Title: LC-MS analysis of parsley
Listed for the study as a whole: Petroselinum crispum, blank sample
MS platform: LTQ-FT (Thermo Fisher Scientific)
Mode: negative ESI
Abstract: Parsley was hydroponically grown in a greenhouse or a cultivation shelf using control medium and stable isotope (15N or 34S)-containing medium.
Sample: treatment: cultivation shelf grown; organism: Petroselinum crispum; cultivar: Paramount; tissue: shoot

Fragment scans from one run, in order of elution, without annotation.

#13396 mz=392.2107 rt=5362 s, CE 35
ABUNDANT (above 50% of base peak): 276.164

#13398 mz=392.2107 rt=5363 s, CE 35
ABUNDANT (above 50% of base peak): 276.189
LESS ABUNDANT (15-50%): 277.216

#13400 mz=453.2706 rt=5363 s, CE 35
ABUNDANT (above 50% of base peak): 407.365
LOW ABUNDANCE (below 15%): 435.126

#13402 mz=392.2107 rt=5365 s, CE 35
ABUNDANT (above 50% of base peak): 276.168

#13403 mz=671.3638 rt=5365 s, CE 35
ABUNDANT (above 50% of base peak): 277.346 / 279.342 / 513.170
LESS ABUNDANT (15-50%): 241.290 / 251.032 / 607.019 / 625.227 / 627.656 / 650.897 / 653.403
LOW ABUNDANCE (below 15%): 253.214 / 388.390 / 490.376 / 503.474 / 587.960 / 626.980 / 635.458 / 654.909

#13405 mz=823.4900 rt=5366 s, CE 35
ABUNDANT (above 50% of base peak): 269.042 / 762.501
LESS ABUNDANT (15-50%): 563.218 / 691.385 / 763.572
LOW ABUNDANCE (below 15%): 268.264 / 270.168 / 311.179 / 397.259 / 443.183 / 545.249 / 564.382 / 567.463 / 585.309 / 673.421 / 692.575

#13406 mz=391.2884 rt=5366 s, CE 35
ABUNDANT (above 50% of base peak): 276.175
LOW ABUNDANCE (below 15%): 345.159

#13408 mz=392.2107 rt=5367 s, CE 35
ABUNDANT (above 50% of base peak): 276.159

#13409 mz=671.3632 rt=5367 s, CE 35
ABUNDANT (above 50% of base peak): 277.236 / 513.052
LESS ABUNDANT (15-50%): 241.276 / 279.308 / 607.192 / 627.465
LOW ABUNDANCE (below 15%): 359.286 / 409.337 / 434.458 / 507.322 / 563.292 / 581.313 / 593.848 / 598.150 / 625.329 / 634.752 / 653.269 / 653.876

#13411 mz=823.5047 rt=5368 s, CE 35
ABUNDANT (above 50% of base peak): 269.140 / 762.486 / 763.452
LESS ABUNDANT (15-50%): 545.319 / 563.347 / 691.506
LOW ABUNDANCE (below 15%): 267.873 / 269.975 / 392.361 / 405.296 / 443.116 / 567.383 / 585.455 / 764.363 / 805.604

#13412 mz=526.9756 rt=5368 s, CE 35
ABUNDANT (above 50% of base peak): 443.007
LESS ABUNDANT (15-50%): 463.087 / 509.362
LOW ABUNDANCE (below 15%): 225.074 / 324.125 / 382.162 / 397.131 / 481.220 / 508.721 / 510.133

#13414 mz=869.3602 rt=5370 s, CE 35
ABUNDANT (above 50% of base peak): 687.827 / 825.761 / 850.247 / 852.867
LESS ABUNDANT (15-50%): 255.211 / 310.961 / 433.241 / 465.182 / 541.303 / 555.545 / 573.861 / 739.284 / 808.586 / 809.388 / 823.301 / 830.557 / 833.137 / 838.610

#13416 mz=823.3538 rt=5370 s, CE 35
ABUNDANT (above 50% of base peak): 762.458
LESS ABUNDANT (15-50%): 269.126 / 691.468 / 763.503
LOW ABUNDANCE (below 15%): 545.245 / 563.228

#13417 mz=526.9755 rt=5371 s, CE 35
ABUNDANT (above 50% of base peak): 443.060 / 463.094
LESS ABUNDANT (15-50%): 509.384
LOW ABUNDANCE (below 15%): 227.207 / 483.066

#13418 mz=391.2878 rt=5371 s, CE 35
ABUNDANT (above 50% of base peak): 276.175
LOW ABUNDANCE (below 15%): 345.259

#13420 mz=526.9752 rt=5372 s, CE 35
ABUNDANT (above 50% of base peak): 443.081 / 463.130 / 509.403
LESS ABUNDANT (15-50%): 483.186
LOW ABUNDANCE (below 15%): 299.094 / 302.302 / 324.232 / 367.421 / 441.105 / 447.272 / 469.439 / 480.319 / 481.312 / 485.014 / 491.092

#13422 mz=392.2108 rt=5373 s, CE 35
ABUNDANT (above 50% of base peak): 277.201 / 278.181
LESS ABUNDANT (15-50%): 276.170

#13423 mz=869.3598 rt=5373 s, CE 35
ABUNDANT (above 50% of base peak): 502.113 / 804.369 / 825.480 / 853.946
LESS ABUNDANT (15-50%): 253.181 / 397.132 / 477.388 / 588.389 / 607.221 / 647.466 / 700.557 / 711.470 / 745.232 / 783.673 / 785.633 / 837.043 / 851.578
LOW ABUNDANCE (below 15%): 699.095

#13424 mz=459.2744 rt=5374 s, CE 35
ABUNDANT (above 50% of base peak): 144.946
LESS ABUNDANT (15-50%): 441.244
LOW ABUNDANCE (below 15%): 163.136 / 311.098 / 313.292 / 413.292 / 415.425 / 423.287 / 453.951

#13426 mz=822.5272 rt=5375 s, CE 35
ABUNDANT (above 50% of base peak): 762.498
LOW ABUNDANCE (below 15%): 268.995 / 691.578

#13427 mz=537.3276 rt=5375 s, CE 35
ABUNDANT (above 50% of base peak): 491.198
LOW ABUNDANCE (below 15%): 519.469

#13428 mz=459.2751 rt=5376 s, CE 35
ABUNDANT (above 50% of base peak): 144.957
LESS ABUNDANT (15-50%): 441.480
LOW ABUNDANCE (below 15%): 163.138 / 315.147 / 413.433 / 414.689

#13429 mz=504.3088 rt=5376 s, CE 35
ABUNDANT (above 50% of base peak): 307.303

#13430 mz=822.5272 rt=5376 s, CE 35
ABUNDANT (above 50% of base peak): 762.476 / 763.433
LESS ABUNDANT (15-50%): 269.116 / 691.479
LOW ABUNDANCE (below 15%): 396.935 / 431.076 / 545.371 / 563.281 / 567.409 / 777.563 / 805.783

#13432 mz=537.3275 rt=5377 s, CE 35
ABUNDANT (above 50% of base peak): 491.286
LOW ABUNDANCE (below 15%): 253.054 / 519.478

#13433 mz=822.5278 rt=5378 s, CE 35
ABUNDANT (above 50% of base peak): 762.558
LOW ABUNDANCE (below 15%): 269.030 / 691.615 / 804.113

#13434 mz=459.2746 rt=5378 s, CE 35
ABUNDANT (above 50% of base peak): 145.006
LESS ABUNDANT (15-50%): 441.352
LOW ABUNDANCE (below 15%): 163.058 / 313.317 / 413.267 / 415.236 / 443.325 / 453.381

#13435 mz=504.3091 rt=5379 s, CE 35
ABUNDANT (above 50% of base peak): 307.320

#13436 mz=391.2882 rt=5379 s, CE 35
ABUNDANT (above 50% of base peak): 276.142
LOW ABUNDANCE (below 15%): 345.214

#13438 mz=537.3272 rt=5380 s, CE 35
ABUNDANT (above 50% of base peak): 491.095
LESS ABUNDANT (15-50%): 255.253
LOW ABUNDANCE (below 15%): 253.144 / 519.466

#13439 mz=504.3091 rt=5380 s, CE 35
ABUNDANT (above 50% of base peak): 307.310

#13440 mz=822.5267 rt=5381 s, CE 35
ABUNDANT (above 50% of base peak): 762.408
LOW ABUNDANCE (below 15%): 269.282 / 691.523

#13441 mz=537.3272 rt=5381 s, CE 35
ABUNDANT (above 50% of base peak): 492.336
LESS ABUNDANT (15-50%): 491.579
LOW ABUNDANCE (below 15%): 255.250 / 334.117 / 431.131 / 436.305 / 454.471 / 519.569 / 520.448

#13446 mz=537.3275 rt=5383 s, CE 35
ABUNDANT (above 50% of base peak): 492.293
LOW ABUNDANCE (below 15%): 235.130 / 243.951 / 253.197 / 295.303 / 356.276 / 491.291 / 494.323 / 516.313 / 519.995

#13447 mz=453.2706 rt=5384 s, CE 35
ABUNDANT (above 50% of base peak): 407.415
LOW ABUNDANCE (below 15%): 435.004

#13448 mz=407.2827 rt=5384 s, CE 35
ABUNDANT (above 50% of base peak): 389.365
LOW ABUNDANCE (below 15%): 343.399

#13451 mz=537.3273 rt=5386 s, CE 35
ABUNDANT (above 50% of base peak): 492.137
LOW ABUNDANCE (below 15%): 255.253 / 493.154 / 494.660 / 519.914 / 521.247 / 523.385

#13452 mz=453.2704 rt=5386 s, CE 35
ABUNDANT (above 50% of base peak): 407.445
LOW ABUNDANCE (below 15%): 435.192

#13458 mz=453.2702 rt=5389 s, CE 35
ABUNDANT (above 50% of base peak): 407.407
LOW ABUNDANCE (below 15%): 435.098

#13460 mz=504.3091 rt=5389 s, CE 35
ABUNDANT (above 50% of base peak): 307.374

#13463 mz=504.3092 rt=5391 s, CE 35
ABUNDANT (above 50% of base peak): 307.308 / 308.343

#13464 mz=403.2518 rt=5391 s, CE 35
ABUNDANT (above 50% of base peak): 385.208
LESS ABUNDANT (15-50%): 339.338 / 357.147 / 387.357
LOW ABUNDANCE (below 15%): 149.156 / 152.944 / 213.058 / 217.067 / 221.073 / 329.397 / 359.254 / 364.725 / 367.306 / 375.125 / 383.105 / 385.819 / 389.223 / 397.284

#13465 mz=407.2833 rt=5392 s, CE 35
ABUNDANT (above 50% of base peak): 389.339
LOW ABUNDANCE (below 15%): 329.208 / 343.378

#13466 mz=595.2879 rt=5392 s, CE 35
ABUNDANT (above 50% of base peak): 243.062 / 531.136
LESS ABUNDANT (15-50%): 289.149 / 317.291 / 397.033 / 413.249 / 431.243 / 440.788 / 527.292 / 549.425 / 577.363
LOW ABUNDANCE (below 15%): 295.300 / 298.937 / 373.357 / 411.008 / 475.677 / 541.206 / 557.183

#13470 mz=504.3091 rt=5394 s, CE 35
ABUNDANT (above 50% of base peak): 307.314
LESS ABUNDANT (15-50%): 308.321

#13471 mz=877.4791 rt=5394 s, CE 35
ABUNDANT (above 50% of base peak): 813.265
LESS ABUNDANT (15-50%): 351.263 / 397.048 / 487.369 / 504.501 / 549.194 / 585.529 / 771.514 / 793.475 / 814.874 / 845.402 / 858.588 / 859.827
LOW ABUNDANCE (below 15%): 491.481 / 759.786 / 808.576 / 831.123 / 832.674

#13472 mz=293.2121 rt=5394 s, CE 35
ABUNDANT (above 50% of base peak): 249.229 / 275.030
LESS ABUNDANT (15-50%): 113.037 / 139.084
LOW ABUNDANCE (below 15%): 137.104 / 141.031 / 153.189 / 155.147 / 177.196 / 179.010 / 185.065 / 199.069 / 221.241 / 223.035 / 233.222 / 235.224 / 257.045 / 275.987

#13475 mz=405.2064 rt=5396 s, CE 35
ABUNDANT (above 50% of base peak): 361.378 / 387.283
LESS ABUNDANT (15-50%): 289.316 / 290.188 / 299.277 / 304.152 / 311.271 / 333.108 / 341.197 / 349.350 / 359.332 / 377.241
LOW ABUNDANCE (below 15%): 145.083 / 305.211 / 307.273 / 334.319 / 347.257 / 348.188

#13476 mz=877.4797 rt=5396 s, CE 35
ABUNDANT (above 50% of base peak): 813.151
LESS ABUNDANT (15-50%): 294.237 / 497.155 / 740.052 / 780.494 / 792.997 / 795.549 / 815.683 / 831.542
LOW ABUNDANCE (below 15%): 265.195 / 415.415 / 445.385 / 462.258 / 647.552 / 801.168 / 832.510 / 858.860 / 859.555

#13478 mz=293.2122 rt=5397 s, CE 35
ABUNDANT (above 50% of base peak): 249.265 / 275.117
LESS ABUNDANT (15-50%): 113.005
LOW ABUNDANCE (below 15%): 137.152 / 153.072 / 155.022 / 160.963 / 167.110 / 177.190 / 179.207 / 185.165 / 193.158 / 199.126 / 232.966 / 247.205 / 250.931 / 257.058 / 276.036

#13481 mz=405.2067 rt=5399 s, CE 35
ABUNDANT (above 50% of base peak): 299.243 / 349.302 / 361.257 / 387.431
LESS ABUNDANT (15-50%): 145.009 / 289.254 / 305.231 / 307.197 / 311.323 / 333.258 / 377.376
LOW ABUNDANCE (below 15%): 162.950 / 237.123 / 303.226 / 304.194 / 347.295 / 363.315 / 376.380

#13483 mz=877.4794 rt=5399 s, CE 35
ABUNDANT (above 50% of base peak): 813.154 / 831.404
LESS ABUNDANT (15-50%): 284.259 / 306.284 / 443.142 / 538.154 / 625.183 / 674.426 / 860.851
LOW ABUNDANCE (below 15%): 414.261 / 659.004 / 661.180 / 765.055 / 777.104 / 815.593 / 830.742 / 856.426 / 859.438

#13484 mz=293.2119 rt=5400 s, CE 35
ABUNDANT (above 50% of base peak): 249.307 / 275.087
LESS ABUNDANT (15-50%): 113.084
LOW ABUNDANCE (below 15%): 124.986 / 141.131 / 153.048 / 163.066 / 164.999 / 167.025 / 177.122 / 179.138 / 185.221 / 233.233

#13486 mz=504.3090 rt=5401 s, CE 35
ABUNDANT (above 50% of base peak): 307.319

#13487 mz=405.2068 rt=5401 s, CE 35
ABUNDANT (above 50% of base peak): 349.273 / 361.268
LESS ABUNDANT (15-50%): 145.043 / 289.217 / 299.315 / 311.253 / 333.185 / 347.270 / 359.347 / 377.261 / 387.364
LOW ABUNDANCE (below 15%): 163.051 / 290.191 / 303.216 / 305.290 / 307.340 / 348.414 / 376.342

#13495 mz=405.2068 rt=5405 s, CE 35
ABUNDANT (above 50% of base peak): 361.271 / 362.348 / 387.294 / 388.307
LESS ABUNDANT (15-50%): 145.970 / 289.337 / 290.156 / 299.116 / 300.280 / 304.209 / 334.322 / 348.290 / 349.284 / 350.316 / 378.425
LOW ABUNDANCE (below 15%): 237.090 / 292.302 / 306.233

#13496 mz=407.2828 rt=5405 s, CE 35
ABUNDANT (above 50% of base peak): 389.363
LOW ABUNDANCE (below 15%): 343.386

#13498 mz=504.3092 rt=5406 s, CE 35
ABUNDANT (above 50% of base peak): 307.313

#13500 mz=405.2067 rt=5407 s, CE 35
ABUNDANT (above 50% of base peak): 349.238 / 350.246 / 361.241 / 362.221 / 377.283 / 387.292 / 388.397
LESS ABUNDANT (15-50%): 144.929 / 163.030 / 251.212 / 289.264 / 290.235 / 300.310 / 308.351 / 311.268 / 360.277 / 376.255 / 378.373

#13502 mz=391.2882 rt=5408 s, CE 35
ABUNDANT (above 50% of base peak): 276.159
LESS ABUNDANT (15-50%): 345.206
LOW ABUNDANCE (below 15%): 373.294

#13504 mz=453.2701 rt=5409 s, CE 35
ABUNDANT (above 50% of base peak): 407.424
LOW ABUNDANCE (below 15%): 435.126

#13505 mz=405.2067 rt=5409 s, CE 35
ABUNDANT (above 50% of base peak): 350.320 / 362.380 / 378.359 / 387.356 / 388.407
LESS ABUNDANT (15-50%): 162.932 / 289.344 / 299.003 / 300.219 / 305.286 / 308.190 / 312.282 / 334.382 / 336.320 / 348.118 / 349.214 / 361.327 / 376.985

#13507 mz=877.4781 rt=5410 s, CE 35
ABUNDANT (above 50% of base peak): 808.918 / 831.275 / 832.225 / 869.953
LESS ABUNDANT (15-50%): 254.173 / 301.208 / 516.336 / 527.223 / 566.539 / 775.765 / 812.512 / 817.902 / 828.039 / 833.720 / 834.557 / 845.951 / 859.248 / 860.615

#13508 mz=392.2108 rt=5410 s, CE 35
ABUNDANT (above 50% of base peak): 276.146
LESS ABUNDANT (15-50%): 277.198
LOW ABUNDANCE (below 15%): 278.190

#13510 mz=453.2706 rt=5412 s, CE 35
ABUNDANT (above 50% of base peak): 407.416
LOW ABUNDANCE (below 15%): 435.090

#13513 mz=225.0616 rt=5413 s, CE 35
ABUNDANT (above 50% of base peak): 207.081
LOW ABUNDANCE (below 15%): 179.068 / 208.932

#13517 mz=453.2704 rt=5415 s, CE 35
ABUNDANT (above 50% of base peak): 407.333
LOW ABUNDANCE (below 15%): 435.201

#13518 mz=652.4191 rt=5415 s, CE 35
ABUNDANT (above 50% of base peak): 217.108
LESS ABUNDANT (15-50%): 452.400 / 634.470
LOW ABUNDANCE (below 15%): 297.155 / 357.087 / 396.237 / 434.382 / 478.387 / 577.961 / 595.882 / 606.110 / 617.372 / 635.324 / 637.562

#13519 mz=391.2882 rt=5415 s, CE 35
ABUNDANT (above 50% of base peak): 276.240
LESS ABUNDANT (15-50%): 345.315
LOW ABUNDANCE (below 15%): 327.378 / 373.384

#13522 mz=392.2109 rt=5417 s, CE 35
ABUNDANT (above 50% of base peak): 276.169
LOW ABUNDANCE (below 15%): 345.330

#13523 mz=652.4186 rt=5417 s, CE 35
ABUNDANT (above 50% of base peak): 217.251 / 255.294
LESS ABUNDANT (15-50%): 452.291
LOW ABUNDANCE (below 15%): 264.075 / 600.336 / 606.056 / 606.689 / 608.526 / 634.323

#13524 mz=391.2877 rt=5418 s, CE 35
ABUNDANT (above 50% of base peak): 276.241
LESS ABUNDANT (15-50%): 345.201
LOW ABUNDANCE (below 15%): 373.273

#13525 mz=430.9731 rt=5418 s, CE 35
ABUNDANT (above 50% of base peak): 168.924 / 281.029 / 385.231
LESS ABUNDANT (15-50%): 145.122 / 384.292 / 410.904 / 413.484 / 415.293
LOW ABUNDANCE (below 15%): 153.052 / 231.001 / 257.145 / 314.113 / 342.349 / 363.397 / 367.361 / 386.119 / 386.740 / 414.320

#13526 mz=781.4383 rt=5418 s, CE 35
ABUNDANT (above 50% of base peak): 737.337
LESS ABUNDANT (15-50%): 318.905 / 408.067 / 564.876 / 587.005 / 664.331 / 699.253 / 713.587 / 745.346 / 753.117 / 754.035 / 762.942 / 766.380
LOW ABUNDANCE (below 15%): 327.103 / 507.483 / 619.325 / 678.728 / 693.513
